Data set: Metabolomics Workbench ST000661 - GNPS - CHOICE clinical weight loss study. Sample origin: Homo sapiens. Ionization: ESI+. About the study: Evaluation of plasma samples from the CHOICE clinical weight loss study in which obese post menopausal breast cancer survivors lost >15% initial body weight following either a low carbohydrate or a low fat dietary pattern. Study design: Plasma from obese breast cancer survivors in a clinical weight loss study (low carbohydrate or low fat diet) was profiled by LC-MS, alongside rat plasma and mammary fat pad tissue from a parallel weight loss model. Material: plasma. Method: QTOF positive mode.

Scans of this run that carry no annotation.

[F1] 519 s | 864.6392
m/z,relative abundance
670.6076,1000
217.0182,106
806.5779,67
782.5558,59
804.5840,48
805.5900,41
184.0735,33
582.3274,32
805.6266,32

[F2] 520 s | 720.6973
m/z,relative abundance
720.6978,1000
579.5291,722
59.0656,203
184.0789,198
590.4601,124

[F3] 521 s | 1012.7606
m/z,relative abundance
1012.7706,1000
402.2406,37
731.4957,31
952.6408,31
184.0759,21
937.7247,20
927.6870,20
930.7421,5

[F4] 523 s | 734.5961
m/z,relative abundance
734.5996,1000
418.3353,210
184.0747,109
432.3466,62
671.6143,38
658.6107,19
478.3526,16

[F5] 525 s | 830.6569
m/z,relative abundance
184.0728,1000
195.0361,524
647.5056,93
828.0842,54
689.6354,51
618.6259,50
116.9701,38
771.4827,34

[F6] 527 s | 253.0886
m/z,relative abundance
195.0359,1000
116.9689,806
59.0644,451
253.0889,96
134.9789,71

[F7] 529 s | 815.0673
m/z,relative abundance
603.0289,1000
621.0384,920
797.0565,561
427.0134,553
815.0712,375
324.9079,58
232.9852,34

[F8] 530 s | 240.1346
m/z,relative abundance
240.1359,1000
127.0865,961
85.0414,511
198.0876,380
164.0781,94
198.1281,69
198.1589,35
158.0122,31

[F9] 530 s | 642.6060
m/z,relative abundance
642.6149,1000
607.5629,818
341.3057,514
640.5673,68

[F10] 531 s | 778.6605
m/z,relative abundance
743.6208,1000
778.6584,927
473.3295,336
221.0485,249
761.6376,153
725.6168,137
461.2935,121
491.3432,75
701.5811,54
310.3137,51
237.0401,50
760.6473,36
761.5996,32
489.3201,30

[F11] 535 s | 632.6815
m/z,relative abundance
264.2694,1000
614.6227,299
282.2797,239
252.2689,143
602.6227,82
368.3880,56
630.6292,38

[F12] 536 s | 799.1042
m/z,relative abundance
411.0455,1000
217.0178,526
605.0735,310
799.1046,133
587.0541,83
781.0764,34

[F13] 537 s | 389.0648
m/z,relative abundance
195.0360,1000
116.9686,354
371.0546,148
134.9789,62
389.0641,46

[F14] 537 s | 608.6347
m/z,relative abundance
608.6327,1000
590.6194,311
268.3005,218
340.3650,100
286.3029,52
195.0375,46
590.3622,30
371.0542,24
590.5878,19
590.6425,10
548.4587,10
240.2749,10

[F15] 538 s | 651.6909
m/z,relative abundance
633.6360,1000
264.2679,283
265.2718,213
615.6242,109
282.2799,47
252.2673,32

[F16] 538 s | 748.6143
m/z,relative abundance
748.6136,1000
184.0734,143
730.5767,107
432.3502,99
308.3020,42
385.2725,30
629.5554,29
185.0750,26
186.0757,20
432.3759,18
264.2823,14
450.3462,12
311.2307,10

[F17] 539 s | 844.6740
m/z,relative abundance
195.0356,1000
184.0728,291
786.6061,137
632.6374,79
650.6415,73
116.9671,47
784.6080,45

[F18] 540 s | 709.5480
m/z,relative abundance
709.5529,1000
647.4615,702
441.2890,173
347.1772,109
291.1128,107
591.3923,64
341.2096,50
385.2289,43
535.3361,36
235.0549,30
329.1879,30

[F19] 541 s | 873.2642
m/z,relative abundance
873.2675,1000
59.0637,117
855.1401,45
341.0205,38
184.0727,35
855.7425,15

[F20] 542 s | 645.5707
m/z,relative abundance
645.5645,1000
369.3501,361
277.2135,119
367.3323,84
201.1646,42
147.1226,35
81.0693,32
278.2929,29
161.1284,22
626.9932,22
215.1836,19
175.1458,17
369.3779,17
121.1041,14
243.2093,14

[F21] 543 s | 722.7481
m/z,relative abundance
59.0645,1000
646.6453,286
664.6567,128
720.4015,95
452.2273,48
704.7338,38
579.5297,34
704.6844,33

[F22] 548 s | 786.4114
m/z,relative abundance
786.4131,1000
184.0728,155
208.0009,10
783.8878,10
699.4941,9
784.1390,8
783.9391,8
742.2223,6

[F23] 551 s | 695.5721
m/z,relative abundance
580.5385,1000
369.3507,99
327.2502,86
309.2374,67

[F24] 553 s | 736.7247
m/z,relative abundance
736.7255,1000
701.5751,505
431.2821,227
179.0013,165
683.5692,114
439.3789,97
711.5690,86
491.4060,80
59.0637,75
519.4440,55
719.5806,55
463.3818,54
660.6638,49
547.4821,42
370.3575,39
437.3566,38
343.2289,37
521.4500,37
194.9942,30
449.2918,29
59.0732,28
371.3599,27
447.2838,23
493.4349,23
465.3889,22
547.4646,21
678.6876,20
718.6170,20

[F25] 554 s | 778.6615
m/z,relative abundance
743.6212,1000
778.6597,808
473.3296,344
221.0474,220
725.6066,115
761.6323,100
491.3383,58
193.0174,54
237.0424,50
731.5814,42
489.3242,35
760.5007,34
760.6411,32

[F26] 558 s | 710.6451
m/z,relative abundance
710.6380,1000
369.3516,431
437.3639,166
700.6574,140
342.2225,88
692.7004,56
551.5122,50
341.1942,20

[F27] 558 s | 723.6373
m/z,relative abundance
723.6370,1000
663.4640,164
59.0638,135
281.0223,29

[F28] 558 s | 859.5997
m/z,relative abundance
859.6000,1000
195.0378,601
764.4918,367
184.0725,328
722.5263,178
600.5013,163
116.9733,108
559.4246,78
134.9801,77
599.5058,41

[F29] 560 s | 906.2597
m/z,relative abundance
906.2595,1000
429.0898,187
355.0711,116
341.0177,57
281.0527,45
221.0844,38
889.2325,22
503.1072,20
415.0386,15
207.0312,14
295.1049,14
577.1179,11
266.9969,7
400.9883,7

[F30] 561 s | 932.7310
m/z,relative abundance
932.7348,1000
621.4868,249
623.5010,184
915.7036,99
625.5154,45
611.4751,27
613.4818,25
337.2800,20
339.2903,17
873.6805,16
929.7919,16
597.4836,11
635.4716,10
604.5462,8
929.7437,8
929.8616,8
203.1781,8
621.5427,8

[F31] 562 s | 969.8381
m/z,relative abundance
969.8350,1000
184.0738,153
685.5671,20
713.6009,10
966.7841,8
195.0353,6
909.7103,5

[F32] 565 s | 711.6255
m/z,relative abundance
711.6277,1000
429.3718,246
177.0916,94
429.4026,58
345.2854,42
165.0945,39
149.0960,29
131.0881,22
303.2331,21
427.3560,20
387.3239,14
345.3156,13
343.2068,13
191.1487,13
135.1164,11
411.3593,10

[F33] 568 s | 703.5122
m/z,relative abundance
703.5141,1000
367.2261,166
509.3034,158
184.0702,99
685.5065,76
305.2509,72
423.2720,68
263.2385,40
184.0851,34
369.2385,32
357.2510,31
329.2409,30
265.2552,27
245.2244,26
701.3090,22
385.2338,16
116.9673,9

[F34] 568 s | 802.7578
m/z,relative abundance
802.7628,1000
522.5226,543
784.7570,273
184.0731,156
540.5353,80
505.4210,53
284.3012,46
784.5914,41
784.5508,36
520.5090,31
743.4521,30
784.8015,28
185.0777,21
599.5139,21
219.1736,18
504.5101,17
597.4890,17

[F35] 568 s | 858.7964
m/z,relative abundance
549.4888,1000
547.4727,860
841.6936,339
575.5037,304
184.0729,117
599.5068,102
545.4597,86
763.5029,80
195.0372,70
793.5593,62
571.4702,51
675.5309,48
855.9900,43
573.4906,37
823.5908,37
585.4614,37
773.6160,35
613.4811,34
798.4702,31
823.6851,31

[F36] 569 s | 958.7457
m/z,relative abundance
958.7541,1000
647.5037,192
649.5186,182
599.4958,60
941.7174,46
923.7133,42
637.4894,42
671.5051,30
623.5012,30
613.4921,25
661.4902,20
764.5662,18
941.7572,18
645.4825,15
599.5297,15
605.5521,14
613.4585,13
195.0356,12
615.5288,12
764.6004,11
647.4625,10
591.5054,10
764.4998,8
269.2321,8
597.4907,7
339.2885,6
215.1822,6

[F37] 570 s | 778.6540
m/z,relative abundance
743.6216,1000
778.6581,688
473.3295,284
221.0475,228
725.6083,118
761.6349,97
461.2950,82
489.3255,54
491.3393,43
237.0432,34
701.5691,31

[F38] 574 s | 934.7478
m/z,relative abundance
934.7426,1000
623.5026,314
625.5179,131
917.7254,106
647.5024,37
613.4781,34
339.2889,24
599.4991,21
615.4946,21
621.4903,14
589.4796,14
337.2747,14
899.7162,11
635.4716,9

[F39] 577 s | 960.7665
m/z,relative abundance
960.7639,1000
649.5184,452
625.5171,129
943.7372,107
647.5021,87
925.7841,33
615.4911,31
613.4811,29
943.7830,28
623.4969,20
651.5482,18
339.2955,16
766.5832,15
673.5172,15
900.7623,14

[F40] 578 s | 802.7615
m/z,relative abundance
802.7612,1000
784.7523,441
522.5242,199
520.5071,136
184.0724,100
264.2686,79
601.5128,70
540.5378,69
546.5293,56
505.4197,56
547.4701,56
502.4973,46
503.4110,37
284.2970,37
575.5117,37
784.5797,35
573.4788,35
522.5559,35
266.2873,29
504.5120,29
785.6714,26
538.5186,26
564.5367,26
543.4415,24
282.2810,23
559.4741,19
529.4280,16

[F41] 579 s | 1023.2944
m/z,relative abundance
1023.3008,1000
59.0643,54
59.0715,8

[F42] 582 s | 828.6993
m/z,relative abundance
828.7065,1000
573.4844,327
810.7689,250
821.6559,72
530.5323,69
769.4814,62
645.4825,58
531.4386,55
548.5409,48
587.4989,48
546.5230,39
264.2687,37
564.5407,36
533.4504,34
184.0717,33
811.6797,33
557.4624,30
599.5132,30
571.4729,29
811.7119,27
561.4854,25
529.4234,25
509.4489,24
589.5234,23
601.5051,23
575.4977,21
601.5287,21
284.2965,18

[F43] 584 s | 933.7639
m/z,relative abundance
933.7639,1000
848.6784,50
897.6962,47
59.0638,40
897.7323,16
873.5356,9
604.5425,7
59.0761,6

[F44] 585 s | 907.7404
m/z,relative abundance
907.7424,1000
547.4675,159
545.4526,120
599.5052,83
849.6969,51
59.0644,45
597.5119,37
571.4768,35
847.6699,30
575.5075,24
337.2710,24
847.6934,24
597.4914,23
195.0350,22
605.5624,20
597.4645,20
571.4595,20
825.6810,18
825.5635,18
822.6629,18
613.5210,15
543.4330,14
543.4586,14
285.2478,14
261.2253,13
184.0697,11
569.4608,10
135.1188,7

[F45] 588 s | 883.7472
m/z,relative abundance
883.7439,1000
573.4849,167
597.4858,120
571.4745,119
599.5049,76
851.7285,56
688.5600,55
59.0651,41
689.5772,34
868.7386,31
577.5209,24
601.5113,21
580.5493,20
823.6588,15
823.4186,13
573.5389,11
163.1434,10
798.6511,10
793.5487,10
613.4904,9
263.2355,8
589.5063,8
569.4489,8
317.2426,8
311.2711,8
245.2131,7
597.5176,7
571.5002,7

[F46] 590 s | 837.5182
m/z,relative abundance
837.5175,1000
743.4526,87
463.4891,60
777.4221,48
643.0311,43
603.5646,42
393.0370,34
522.5270,29
448.9994,27
516.5322,19
284.2974,14
217.0137,13
184.0712,12

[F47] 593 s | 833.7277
m/z,relative abundance
833.7288,1000
815.6677,97
59.0653,62
575.5040,54
578.5146,52
773.4196,49
815.6434,45
774.5067,44
773.6334,41
337.2823,33
184.0718,28
577.5272,19
533.4521,18
757.5706,16
602.5267,15
576.5157,14
253.0181,14
536.4706,14
185.0848,11
773.5991,11
577.4831,9
576.4835,9
551.5341,9
535.4600,9
799.6323,8
650.5272,8

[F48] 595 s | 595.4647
m/z,relative abundance
595.4683,1000
401.1917,302
401.2069,180
105.0722,70

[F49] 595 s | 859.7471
m/z,relative abundance
859.7459,1000
547.4723,463
599.5068,241
573.4864,236
601.5126,81
545.4508,60
59.0650,59
575.4984,51
562.4802,46
604.5224,41
602.5117,32
842.7297,32
600.5046,27
603.5315,27
561.4868,25
565.5019,25
829.6485,23
799.4781,23
578.5175,22
563.5046,22
560.4684,19
598.4858,17
263.2411,17
564.4941,16
781.5715,16
827.7214,16

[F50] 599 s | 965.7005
m/z,relative abundance
965.6945,1000
599.5021,211
623.5026,132
920.7454,85
601.5169,59
337.2715,38
654.5532,32
948.7705,32
845.5432,30
625.5154,30
604.5407,26
903.7446,23
905.6390,18
663.4980,17
575.5060,14
349.2114,14
573.5139,13
287.2348,13
899.7059,12
263.2370,11
325.2099,11
647.4989,11
576.5012,11
621.4828,11
573.4719,9
653.5433,9
649.4975,9
638.4633,9

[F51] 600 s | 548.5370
m/z,relative abundance
548.5355,1000
264.2716,429
266.2737,106
530.5173,83
252.2777,57
236.2402,55
123.1173,40
282.2804,36
264.2279,35
95.0858,21
